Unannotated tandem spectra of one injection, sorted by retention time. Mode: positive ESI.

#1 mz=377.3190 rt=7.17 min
157.1039 (100), 377.3196 (61), 159.1195 (60), 158.1084 (13), 171.1192 (12), 149.1343 (11), 197.1334 (8), 251.1805 (7), 160.1223 (7), 142.0804 (7), 237.1638 (6), 183.1180 (6), 121.1049 (5), 253.1945 (5)

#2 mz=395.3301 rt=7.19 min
211.1490 (100), 251.1816 (52), 199.1511 (49), 197.1334 (49), 185.1342 (38), 253.1929 (37), 223.1509 (36), 183.1203 (36), 171.1189 (34), 225.1644 (33), 213.1632 (31), 157.1045 (31), 159.1196 (28), 169.1033 (27)

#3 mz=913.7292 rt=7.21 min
191.1815 (100), 411.3609 (96), 439.3557 (85), 203.1809 (51), 249.1865 (47), 412.3654 (28), 440.3595 (23), 205.1971 (17), 192.1848 (17), 393.3510 (14), 163.1510 (13), 189.1642 (13), 217.1956 (13), 231.2120 (9)

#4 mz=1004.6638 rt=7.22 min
1004.6680 (100), 758.5168 (5), 759.5297 (3), 944.6476 (1), 368.2594 (1), 945.6562 (1), 760.5319 (1), 468.3252 (1), 467.3212 (1)

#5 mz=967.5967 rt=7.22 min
769.4857 (100), 770.4913 (67), 355.1981 (46), 524.3402 (46), 368.2572 (44), 467.3192 (40), 282.1789 (33), 681.3945 (32), 637.4318 (25), 766.4626 (25), 525.3499 (25), 468.2793 (24), 523.3210 (21), 395.2578 (20)

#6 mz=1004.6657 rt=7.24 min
1004.6685 (100), 758.5128 (7), 759.5233 (2), 760.5207 (1), 369.2578 (1), 467.3214 (1), 1002.6765 (1), 1002.6440 (1), 944.6437 (1), 468.3214 (1), 368.2563 (1), 524.3538 (1), 525.3613 (1), 291.1557 (1)

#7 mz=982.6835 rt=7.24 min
368.2539 (100), 467.3243 (70), 524.3422 (66), 340.2579 (38), 270.2168 (24), 255.1710 (22), 369.2550 (22), 525.3463 (22), 468.3223 (19), 346.2593 (16), 637.4238 (13), 341.2588 (9), 270.1823 (8), 341.2147 (8)

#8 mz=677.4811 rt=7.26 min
677.4820 (100), 351.2480 (4), 184.0732 (2), 177.1267 (2), 180.1145 (1), 221.1159 (1), 247.1317 (1), 137.1007 (1), 675.4340 (1), 133.0872 (1), 333.2383 (1), 235.1308 (1), 119.0884 (1), 219.1304 (1)

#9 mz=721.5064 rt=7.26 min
721.5092 (100), 184.0754 (14), 577.5174 (8), 631.3839 (7), 719.4767 (6), 632.3959 (6), 578.5203 (6), 333.2019 (4), 719.5157 (4), 125.0047 (4), 185.0775 (4), 701.4597 (3), 109.0705 (3), 282.1781 (3)

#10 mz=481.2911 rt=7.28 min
481.2898 (100), 355.2229 (55), 356.2260 (14), 373.2337 (2), 357.2319 (2)

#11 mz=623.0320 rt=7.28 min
540.0054 (100), 623.0322 (97), 477.9886 (38), 558.0167 (32), 475.9923 (24), 393.9694 (20), 455.9868 (19), 413.9753 (17), 415.9711 (14), 541.0094 (11), 331.9529 (11), 351.9623 (10), 289.9438 (7), 457.9818 (7)

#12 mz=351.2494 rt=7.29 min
221.1152 (100), 310.2742 (13), 222.1166 (11), 184.0724 (5), 95.0926 (5), 172.1290 (4), 311.2738 (4), 135.1258 (4), 202.1055 (4), 349.1976 (3), 160.0301 (3), 145.1068 (3), 187.1010 (3), 121.1075 (3)

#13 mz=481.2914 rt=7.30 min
481.2898 (100), 355.2237 (65), 356.2274 (14), 373.2327 (2), 357.2241 (2)

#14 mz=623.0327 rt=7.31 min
540.0056 (100), 623.0331 (90), 477.9896 (36), 558.0163 (29), 393.9701 (22), 475.9957 (21), 455.9867 (18), 415.9732 (14), 413.9766 (12), 331.9521 (11), 541.0092 (9), 351.9604 (7), 289.9439 (6), 353.9564 (6)

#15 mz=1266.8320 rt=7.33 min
751.4706 (100), 453.3067 (83), 666.4192 (56), 921.5806 (56), 752.4760 (51), 567.3487 (45), 808.4933 (44), 922.5845 (29), 368.2543 (27), 667.4240 (21), 454.3087 (20), 809.4977 (17), 510.3264 (16), 568.3538 (15)

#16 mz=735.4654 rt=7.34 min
184.0750 (100), 647.3776 (90), 487.2657 (77), 463.2658 (38), 501.2787 (35), 575.3557 (33), 648.3799 (30), 613.3699 (27), 335.2194 (27), 485.2888 (20), 333.2032 (19), 223.1309 (19), 303.1572 (19), 557.3469 (19)

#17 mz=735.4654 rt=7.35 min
487.2661 (100), 647.3762 (87), 184.0752 (81), 575.3544 (54), 335.2187 (45), 423.2349 (38), 557.3439 (32), 463.2636 (31), 407.2387 (31), 501.2802 (30), 648.3767 (29), 613.3704 (29), 391.2465 (27), 488.2718 (26)

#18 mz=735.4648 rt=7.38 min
184.0749 (100), 447.2344 (61), 575.3552 (53), 263.1249 (34), 423.2346 (32), 647.3743 (31), 407.2396 (30), 461.2474 (29), 607.3450 (27), 435.2347 (26), 335.2194 (25), 557.3470 (24), 207.1004 (23), 487.2668 (22)

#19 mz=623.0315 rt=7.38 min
540.0075 (100), 623.0333 (92), 477.9908 (44), 558.0201 (33), 393.9695 (21), 455.9883 (20), 475.9937 (20), 415.9735 (18), 413.9779 (14), 541.0099 (13), 331.9528 (11), 351.9604 (8), 457.9869 (8), 289.9453 (6)

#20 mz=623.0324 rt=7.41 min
623.0326 (100), 540.0066 (90), 477.9888 (40), 558.0159 (32), 475.9920 (19), 393.9702 (19), 455.9876 (18), 413.9769 (15), 415.9731 (14), 331.9523 (10), 541.0101 (9), 351.9607 (8), 457.9829 (7), 289.9428 (6)

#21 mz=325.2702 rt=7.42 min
325.2702 (100), 284.3291 (20), 225.1162 (8), 282.3081 (7), 149.1362 (6), 139.0391 (6), 122.1084 (6), 323.3467 (6), 164.1500 (5), 137.1423 (5), 147.1189 (5), 294.1562 (5), 109.1100 (5), 135.0828 (5)

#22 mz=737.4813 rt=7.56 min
184.0738 (100), 737.4880 (70), 577.3696 (54), 423.2357 (52), 407.2335 (36), 223.1305 (33), 335.1465 (28), 263.1271 (27), 573.3344 (24), 559.3544 (23), 405.2562 (23), 435.2310 (22), 461.2534 (22), 333.2059 (22)

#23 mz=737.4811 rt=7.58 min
184.0750 (100), 577.3702 (87), 737.4830 (68), 263.1291 (54), 423.2384 (48), 447.2405 (44), 573.3443 (38), 435.2352 (38), 607.3445 (36), 335.1461 (34), 207.1034 (30), 223.1311 (29), 461.2522 (28), 559.3629 (28)

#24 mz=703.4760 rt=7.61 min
184.0739 (100), 615.3851 (58), 575.3565 (34), 335.2176 (33), 703.4756 (22), 463.2702 (20), 281.1339 (19), 616.3873 (19), 685.4726 (14), 392.2492 (14), 391.2451 (13), 323.1464 (13), 407.2018 (11), 574.3796 (11)

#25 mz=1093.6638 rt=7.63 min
1093.6683 (100), 531.3356 (11), 1005.5776 (11), 333.2006 (11), 933.5612 (11), 137.0988 (11), 615.3399 (10), 1059.6621 (10), 1091.6853 (10), 447.2273 (9), 931.5763 (9), 109.1079 (9), 125.1032 (8), 627.3605 (8)

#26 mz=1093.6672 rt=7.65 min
1093.6626 (100), 933.5475 (20), 934.5577 (13), 1091.6499 (10), 947.5725 (9), 899.5436 (8), 1005.5658 (8), 1006.5632 (7), 333.2041 (7), 683.3724 (6), 1059.6624 (6), 627.3499 (6), 459.2296 (6), 753.4373 (6)

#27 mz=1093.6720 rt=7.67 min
1093.6664 (100), 933.5569 (20), 934.5608 (10), 947.5748 (8), 1091.6542 (7), 787.4607 (6), 773.4434 (6), 1005.5727 (6), 931.5734 (5), 1059.6635 (5), 753.4512 (4), 589.3312 (4), 948.5757 (4), 627.3497 (4)

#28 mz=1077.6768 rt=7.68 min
1077.6722 (100), 917.5635 (19), 1075.6554 (14), 918.5662 (11), 989.5826 (9), 771.4672 (8), 931.5779 (7), 333.2019 (7), 1043.6698 (7), 933.5694 (7), 883.5514 (6), 757.4545 (6), 990.5897 (5), 603.3427 (5)

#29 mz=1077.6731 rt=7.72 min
1077.6765 (100), 917.5585 (21), 1075.6584 (20), 771.4683 (16), 918.5592 (11), 613.3367 (11), 931.5836 (10), 915.5673 (10), 989.5743 (10), 739.4415 (10), 757.4651 (10), 627.3542 (9), 916.5839 (9), 629.3665 (9)

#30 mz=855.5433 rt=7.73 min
855.5456 (100), 483.2916 (33), 395.2396 (26), 581.3655 (22), 669.4205 (13), 297.1648 (10), 484.2930 (7), 582.3731 (6), 396.2445 (5), 670.4235 (5), 209.1163 (4), 767.5009 (3), 485.3007 (2), 455.2657 (2)

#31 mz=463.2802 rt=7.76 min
463.2802 (100), 355.2244 (58), 356.2303 (14), 195.1408 (4), 137.0650 (3), 373.2323 (3), 131.0504 (2), 357.2312 (2), 150.0659 (2), 196.1445 (2), 151.0692 (2), 199.1474 (2), 148.1257 (2), 246.1547 (2)

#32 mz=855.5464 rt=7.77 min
855.5486 (100), 395.2444 (26), 227.1272 (17), 483.2896 (15), 581.3715 (14), 157.1048 (14), 211.1479 (11), 582.3736 (11), 125.1011 (11), 289.1837 (11), 297.1644 (9), 396.2508 (9), 119.0909 (9), 319.2338 (9)

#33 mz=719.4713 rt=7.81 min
184.0750 (100), 547.3612 (86), 269.1858 (84), 212.1679 (63), 368.2538 (62), 251.1260 (57), 577.5187 (43), 475.2650 (36), 435.2448 (29), 267.1205 (28), 195.1016 (27), 631.3801 (26), 256.2007 (25), 340.2542 (25)

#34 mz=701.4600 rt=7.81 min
184.0754 (100), 575.3582 (30), 391.2426 (24), 701.4647 (22), 463.2627 (18), 613.3644 (17), 335.2201 (17), 527.2964 (17), 614.3648 (14), 317.2115 (13), 269.1893 (13), 615.3792 (13), 333.1999 (13), 503.3049 (12)

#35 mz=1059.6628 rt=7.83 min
1059.6599 (100), 899.5624 (57), 1057.6536 (45), 741.4550 (42), 643.3741 (36), 589.3238 (35), 335.2173 (33), 503.2604 (32), 901.5702 (32), 900.5503 (31), 181.0449 (28), 973.6002 (27), 571.3550 (27), 277.2145 (27)

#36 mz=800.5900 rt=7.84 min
474.3784 (100), 236.1505 (66), 732.5772 (57), 184.0740 (52), 748.5723 (32), 749.5722 (29), 733.5787 (27), 628.4748 (20), 326.3777 (17), 456.3652 (17), 475.3804 (17), 731.5722 (14), 510.3424 (13), 666.4965 (13)

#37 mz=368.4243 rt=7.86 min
368.4240 (100), 200.2366 (13), 184.0756 (4), 366.4096 (3), 201.2411 (2), 208.2087 (2), 256.2970 (2), 254.2868 (1), 282.3134 (1), 163.1515 (1), 285.3334 (1), 284.3321 (1), 102.0916 (1), 311.1164 (1)

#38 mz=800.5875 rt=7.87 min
474.3788 (100), 236.1506 (56), 640.4785 (53), 748.5724 (40), 749.5781 (28), 475.3826 (27), 732.5773 (24), 654.4948 (22), 456.3685 (22), 641.4812 (18), 800.5919 (16), 184.0758 (16), 628.4810 (16), 733.5856 (14)

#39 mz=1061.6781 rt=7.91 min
1061.6732 (100), 1059.6750 (30), 901.5659 (27), 915.5909 (26), 1058.6652 (25), 1059.6360 (24), 973.6111 (21), 867.5609 (20), 1057.6440 (19), 974.5790 (18), 755.4648 (18), 902.5664 (18), 699.4338 (18), 630.3685 (17)

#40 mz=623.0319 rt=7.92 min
623.0331 (100), 540.0050 (93), 477.9876 (37), 558.0164 (33), 475.9915 (24), 393.9698 (18), 455.9862 (17), 413.9775 (16), 415.9697 (15), 331.9536 (12), 541.0078 (12), 289.9425 (8), 351.9587 (8), 457.9822 (7)

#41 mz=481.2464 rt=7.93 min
481.2464 (100), 426.1892 (10), 199.1464 (9), 405.1945 (8), 151.1544 (8), 275.0747 (8), 145.1009 (7), 283.2591 (6), 478.5439 (6), 479.3540 (6), 479.5016 (6), 221.0728 (6), 137.1275 (6), 173.1025 (5)

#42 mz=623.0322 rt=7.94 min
540.0056 (100), 623.0322 (97), 477.9872 (37), 558.0166 (32), 393.9690 (23), 455.9874 (22), 475.9918 (19), 413.9762 (12), 415.9708 (12), 331.9527 (11), 541.0094 (10), 351.9591 (10), 289.9444 (6), 457.9826 (6)

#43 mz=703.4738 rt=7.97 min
615.3865 (100), 527.2969 (95), 597.3745 (58), 335.2186 (40), 303.1554 (39), 616.3896 (39), 528.2980 (36), 463.2648 (35), 391.2437 (31), 247.1311 (30), 486.2930 (23), 598.3796 (22), 515.2955 (20), 317.2076 (19)

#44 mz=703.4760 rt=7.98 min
615.3844 (100), 527.2971 (75), 463.2644 (67), 597.3758 (58), 335.2176 (50), 303.1546 (43), 247.1315 (37), 616.3878 (37), 391.2444 (35), 223.1309 (34), 184.0746 (27), 445.2538 (26), 317.2098 (23), 502.3611 (22)

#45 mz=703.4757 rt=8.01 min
487.2647 (100), 463.2666 (64), 615.3881 (62), 184.0745 (46), 597.3756 (37), 335.2179 (36), 391.2445 (32), 527.2922 (31), 211.0577 (30), 575.3546 (29), 446.2585 (27), 247.1297 (26), 475.2634 (26), 488.2719 (23)

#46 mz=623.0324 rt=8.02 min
623.0322 (100), 540.0056 (99), 477.9885 (39), 558.0162 (32), 393.9702 (21), 475.9933 (21), 455.9873 (20), 413.9741 (16), 415.9722 (15), 331.9548 (12), 541.0084 (10), 351.9575 (9), 457.9825 (8), 289.9429 (6)

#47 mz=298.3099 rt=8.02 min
298.3086 (100), 102.0956 (4), 140.1471 (3), 116.1113 (3), 197.1328 (3), 114.0989 (2), 255.2076 (2), 256.2667 (2), 107.0870 (2), 235.1655 (2), 130.1226 (2), 159.1251 (2), 95.0943 (2), 182.1233 (2)

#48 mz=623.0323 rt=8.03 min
623.0320 (100), 540.0055 (94), 477.9885 (36), 558.0178 (31), 475.9945 (19), 393.9719 (19), 455.9883 (16), 541.0089 (12), 413.9761 (12), 415.9725 (11), 331.9528 (11), 351.9598 (9), 457.9816 (7), 395.9655 (5)

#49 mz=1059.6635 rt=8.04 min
1059.6588 (100), 1056.6614 (37), 1055.6478 (33), 973.6024 (25), 445.2555 (23), 571.3505 (23), 899.5739 (22), 771.4501 (20), 697.4271 (19), 741.4464 (19), 1057.6672 (19), 755.4698 (19), 589.3365 (19), 901.5593 (18)

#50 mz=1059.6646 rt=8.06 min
1056.6530 (100), 1055.6531 (88), 1059.6575 (85), 1057.6559 (58), 683.3916 (29), 629.3640 (28), 971.5788 (25), 901.5643 (23), 755.4658 (23), 713.4370 (21), 589.3351 (21), 531.3289 (20), 973.5916 (19), 461.2440 (18)

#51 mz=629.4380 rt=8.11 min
541.3486 (100), 317.2085 (93), 542.3494 (38), 247.1321 (36), 335.2198 (32), 501.3159 (17), 611.4296 (14), 629.4435 (11), 305.1352 (11), 207.0997 (11), 233.1158 (11), 318.2115 (11), 513.3506 (10), 543.3571 (9)

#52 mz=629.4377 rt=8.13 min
317.2087 (100), 541.3475 (71), 247.1305 (45), 261.1452 (42), 501.3175 (34), 335.2186 (30), 207.1021 (27), 305.1336 (25), 542.3535 (24), 389.2304 (23), 318.2117 (21), 611.4247 (19), 333.2049 (14), 233.1153 (10)

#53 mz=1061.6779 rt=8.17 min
1061.6804 (100), 973.5909 (61), 974.5948 (41), 813.4785 (21), 901.5715 (19), 755.4759 (15), 629.3674 (13), 814.4791 (13), 902.5723 (13), 975.5952 (11), 903.5787 (11), 741.4548 (11), 643.3773 (10), 333.2021 (10)

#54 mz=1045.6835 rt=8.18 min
1045.6841 (100), 957.5929 (46), 958.5993 (25), 885.5718 (24), 1043.6670 (20), 886.5823 (18), 333.2011 (17), 923.5961 (14), 959.6024 (13), 643.3791 (13), 797.4784 (12), 573.3305 (12), 629.3668 (12), 335.2183 (11)

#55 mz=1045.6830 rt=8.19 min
1045.6819 (100), 957.6006 (50), 958.6001 (26), 1043.6735 (20), 885.5765 (18), 797.4747 (12), 867.5591 (11), 883.5765 (11), 886.5729 (11), 629.3709 (11), 715.4775 (9), 869.4960 (9), 959.5973 (9), 811.4925 (9)

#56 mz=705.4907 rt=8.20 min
617.4007 (100), 223.1332 (98), 463.2653 (80), 184.0748 (60), 211.0581 (55), 362.1704 (50), 487.2689 (46), 391.2443 (46), 375.1765 (44), 618.4047 (43), 311.1456 (39), 445.2558 (38), 319.2224 (37), 403.2451 (36)

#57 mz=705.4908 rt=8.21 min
487.2659 (100), 617.4011 (66), 575.3545 (52), 463.2644 (50), 488.2699 (27), 557.3430 (27), 618.4062 (22), 207.1005 (19), 263.1244 (18), 576.3575 (18), 475.2643 (17), 223.1310 (15), 335.2188 (15), 391.2457 (14)

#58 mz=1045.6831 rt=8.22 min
1045.6838 (100), 957.5932 (52), 958.5983 (26), 885.5724 (19), 755.4702 (12), 886.5776 (11), 1043.6716 (11), 741.4518 (11), 797.4806 (10), 959.6031 (10), 883.5959 (9), 899.5864 (9), 813.4827 (9), 867.5655 (8)

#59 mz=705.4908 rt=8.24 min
487.2651 (100), 575.3552 (73), 423.2338 (55), 557.3484 (44), 617.3973 (39), 263.1262 (39), 435.2349 (37), 207.1007 (37), 463.2682 (35), 184.0752 (32), 577.3713 (26), 576.3602 (26), 488.2679 (24), 335.1451 (23)

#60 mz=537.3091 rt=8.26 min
537.3087 (100), 284.3309 (6), 534.5920 (3), 535.5987 (2), 285.3333 (1)

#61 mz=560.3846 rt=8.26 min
403.2021 (100), 347.1395 (54), 459.2632 (36), 404.2064 (21), 515.3234 (18), 291.0817 (14), 460.2700 (12), 197.0392 (7), 348.1447 (7), 516.3252 (6), 215.0504 (5), 253.0987 (5), 405.2072 (4), 461.2767 (4)

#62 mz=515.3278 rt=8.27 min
403.2022 (100), 347.1411 (60), 291.0760 (31), 404.2072 (23), 197.0367 (17), 459.2625 (17), 292.0794 (10), 215.0515 (7), 460.2675 (7), 123.1198 (6), 257.2682 (6), 256.2616 (6), 196.9953 (4), 348.1447 (4)

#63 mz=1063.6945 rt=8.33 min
1063.6969 (100), 903.5889 (20), 1061.6927 (14), 901.6005 (11), 589.3331 (10), 904.5896 (10), 933.5554 (10), 743.4743 (9), 603.3481 (9), 889.5683 (9), 561.3400 (8), 885.5735 (7), 934.5674 (7), 615.3509 (7)

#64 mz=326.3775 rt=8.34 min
326.3763 (100), 284.2964 (77), 285.2963 (18), 286.3063 (5), 116.1117 (4), 161.0157 (2), 284.9143 (2), 119.0906 (2), 181.0860 (2), 267.2639 (2), 171.1762 (2), 241.2341 (2), 142.1297 (2), 191.1811 (2)

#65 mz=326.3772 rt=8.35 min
284.2933 (100), 326.3769 (97), 285.2962 (22), 149.1305 (4), 113.0921 (4), 280.0994 (3), 256.2658 (3), 324.3228 (3), 200.2035 (3), 199.1508 (3), 96.0865 (3), 140.0849 (3), 98.1096 (3), 163.1531 (2)

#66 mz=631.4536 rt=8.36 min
501.3201 (100), 317.2073 (56), 502.3202 (45), 207.1010 (30), 305.1353 (16), 261.1489 (10), 318.2116 (9), 631.4525 (9), 613.4474 (8), 221.1143 (8), 219.0975 (8), 333.2065 (8), 614.4559 (7), 389.2330 (7)

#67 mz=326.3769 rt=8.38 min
326.3767 (100), 284.2928 (16), 285.2994 (11), 282.2757 (5), 324.3322 (5), 116.1102 (4), 137.1375 (4), 140.1080 (3), 209.2083 (3), 284.3416 (3), 170.1936 (3), 228.2258 (3), 226.1884 (3), 124.1247 (3)

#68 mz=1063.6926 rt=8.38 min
1063.6940 (100), 1061.6887 (52), 813.4773 (36), 903.5923 (35), 335.2161 (27), 773.4454 (24), 743.4651 (24), 933.5632 (24), 653.3592 (23), 739.4362 (23), 901.5798 (23), 641.3568 (23), 627.3821 (22), 589.3341 (21)

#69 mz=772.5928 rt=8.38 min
184.0747 (100), 292.2622 (18), 300.2878 (16), 275.2363 (16), 274.2550 (11), 280.2628 (10), 574.5195 (8), 145.1061 (8), 301.2933 (7), 282.2808 (6), 257.2276 (6), 247.2426 (5), 185.0779 (4), 592.5288 (4)

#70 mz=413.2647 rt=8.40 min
301.1419 (100), 413.2633 (97), 189.0154 (43), 159.1210 (16), 397.3429 (15), 302.1433 (13), 117.0748 (12), 201.1682 (11), 161.1350 (11), 190.0250 (9), 149.1001 (9), 379.3420 (9), 121.1077 (9), 171.0092 (7)

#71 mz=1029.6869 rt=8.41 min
1029.6846 (100), 941.5995 (99), 942.6040 (51), 869.5762 (28), 757.4872 (28), 717.4544 (27), 871.5831 (21), 781.4937 (21), 335.2192 (18), 755.4596 (18), 867.5916 (18), 870.5847 (17), 907.5950 (17), 782.4898 (16)

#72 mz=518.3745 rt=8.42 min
361.1916 (100), 417.2541 (38), 305.1298 (26), 362.1945 (22), 473.3173 (12), 418.2578 (10), 249.0683 (6), 306.1328 (6), 474.3207 (4), 363.1983 (2)

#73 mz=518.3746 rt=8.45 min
361.1915 (100), 417.2551 (40), 305.1302 (31), 362.1951 (22), 473.3168 (12), 418.2558 (7), 249.0684 (7), 474.3206 (3), 306.1322 (3), 363.1961 (3)

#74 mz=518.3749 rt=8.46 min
361.1917 (100), 305.1287 (32), 417.2544 (31), 362.1961 (22), 249.0694 (9), 418.2542 (7), 473.3104 (4), 306.1319 (3), 474.3177 (3), 419.2631 (2), 363.2013 (2)

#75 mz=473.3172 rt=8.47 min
361.1918 (100), 305.1302 (59), 249.0682 (23), 362.1935 (22), 306.1326 (17), 417.2538 (13), 106.0566 (9), 418.2509 (3), 189.1272 (3), 229.0981 (3), 279.2330 (3), 305.0887 (2), 119.0889 (2), 192.1442 (2)

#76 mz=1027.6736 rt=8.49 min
1027.6788 (100), 781.4917 (68), 941.6043 (67), 629.3605 (60), 557.3470 (53), 869.5747 (48), 739.4629 (46), 939.5828 (42), 782.4892 (41), 717.4655 (40), 940.5819 (39), 755.4624 (38), 757.4904 (37), 335.2153 (34)

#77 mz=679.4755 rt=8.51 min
519.3645 (100), 533.3795 (33), 520.3674 (31), 645.4706 (18), 517.3875 (16), 679.4741 (15), 263.1240 (10), 407.2754 (10), 313.2730 (10), 534.3833 (9), 333.2005 (9), 591.3882 (9), 207.1001 (8), 646.4700 (8)

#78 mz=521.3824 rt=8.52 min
521.3821 (100), 209.1176 (44), 361.1894 (23), 347.1790 (19), 362.1973 (18), 291.1203 (15), 163.1160 (15), 268.2991 (12), 417.2509 (11), 145.1034 (10), 305.1299 (10), 481.2793 (9), 267.1705 (9), 193.1209 (8)

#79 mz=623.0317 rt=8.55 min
623.0314 (100), 540.0052 (98), 477.9879 (37), 558.0156 (33), 393.9688 (23), 475.9915 (21), 455.9858 (19), 331.9539 (14), 413.9753 (14), 415.9712 (12), 541.0085 (11), 351.9586 (9), 457.9804 (6), 353.9564 (5)

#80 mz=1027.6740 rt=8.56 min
1027.6823 (100), 940.5847 (41), 941.5939 (39), 335.2205 (35), 277.2153 (32), 536.6179 (32), 669.4030 (31), 505.2809 (31), 739.4547 (30), 757.4778 (30), 741.4603 (28), 939.5856 (27), 461.2532 (26), 769.4850 (26)

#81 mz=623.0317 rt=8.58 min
540.0057 (100), 623.0312 (96), 477.9900 (40), 558.0170 (32), 475.9926 (19), 393.9701 (19), 455.9879 (17), 415.9725 (14), 541.0105 (13), 413.9780 (12), 331.9541 (8), 457.9815 (7), 351.9588 (7), 353.9557 (6)

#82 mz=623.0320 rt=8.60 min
540.0053 (100), 623.0326 (99), 477.9880 (40), 558.0164 (32), 393.9698 (22), 455.9865 (19), 475.9911 (16), 415.9710 (16), 413.9763 (15), 541.0066 (11), 331.9537 (10), 351.9579 (7), 457.9838 (6), 289.9417 (6)

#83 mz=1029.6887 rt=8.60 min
941.6006 (100), 1029.6886 (100), 942.6005 (64), 853.5086 (51), 923.5845 (31), 755.4736 (25), 335.2213 (25), 943.6093 (24), 854.5184 (22), 445.2556 (21), 811.5710 (20), 557.3427 (19), 587.3603 (19), 739.4877 (19)

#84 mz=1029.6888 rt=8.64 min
941.5977 (100), 1029.6880 (81), 942.6026 (54), 781.4921 (41), 629.3620 (33), 853.5076 (33), 795.5037 (22), 923.5819 (21), 643.3845 (20), 335.2168 (20), 943.6089 (19), 755.4736 (17), 854.5134 (17), 763.4747 (16)

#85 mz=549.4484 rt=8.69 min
549.4473 (100), 391.2027 (9), 296.3312 (7), 447.2628 (7), 267.2678 (7), 363.1760 (4), 448.2645 (3), 307.1087 (3), 534.6053 (2), 268.2721 (2), 298.3514 (2), 109.1038 (2), 296.2593 (2), 297.3372 (2)

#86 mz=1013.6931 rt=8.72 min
1013.6925 (100), 925.6031 (93), 926.6074 (47), 701.4589 (36), 741.4880 (33), 557.3447 (29), 739.4744 (26), 907.5905 (25), 851.5775 (25), 685.4590 (23), 781.4905 (23), 699.4821 (22), 669.4047 (21), 765.4982 (21)

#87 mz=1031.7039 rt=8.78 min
1031.7046 (100), 943.6155 (76), 944.6191 (41), 1029.6887 (32), 335.2194 (22), 769.4865 (22), 857.5807 (17), 757.4870 (16), 617.3779 (14), 699.4351 (13), 631.3804 (13), 685.4579 (12), 783.5022 (12), 585.3730 (12)

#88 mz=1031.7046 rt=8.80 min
943.6128 (100), 1031.7036 (98), 944.6166 (56), 629.3629 (22), 1029.6914 (16), 945.6392 (16), 335.2195 (16), 783.5042 (15), 699.4519 (15), 517.3513 (15), 333.2035 (14), 683.4540 (14), 729.4502 (14), 503.2642 (14)

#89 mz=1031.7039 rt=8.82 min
1031.7046 (100), 943.6171 (74), 944.6149 (41), 783.5026 (23), 629.3656 (20), 813.4713 (19), 741.4625 (19), 871.5968 (17), 589.3377 (17), 755.4749 (16), 901.5695 (15), 945.6307 (15), 701.4630 (14), 587.3500 (14)

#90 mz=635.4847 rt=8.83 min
547.3970 (100), 213.0746 (46), 395.2753 (39), 548.3994 (37), 617.4761 (28), 635.4883 (25), 396.2812 (14), 409.2892 (12), 451.3400 (11), 506.3908 (10), 465.3521 (9), 618.4785 (9), 153.0545 (8), 495.3637 (7)

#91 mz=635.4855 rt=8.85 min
547.3953 (100), 213.0744 (56), 395.2766 (56), 617.4740 (29), 548.4052 (24), 635.4858 (23), 451.3372 (16), 409.2913 (14), 396.2773 (14), 505.3847 (13), 214.0753 (12), 323.2546 (11), 465.3572 (10), 519.3998 (10)

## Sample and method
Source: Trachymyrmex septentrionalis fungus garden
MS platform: maXis
Time: day 4
Treatment: untreated (dry)
Material: fungus garden
Extract: dichloromethane:methanol 2:1
Dataset: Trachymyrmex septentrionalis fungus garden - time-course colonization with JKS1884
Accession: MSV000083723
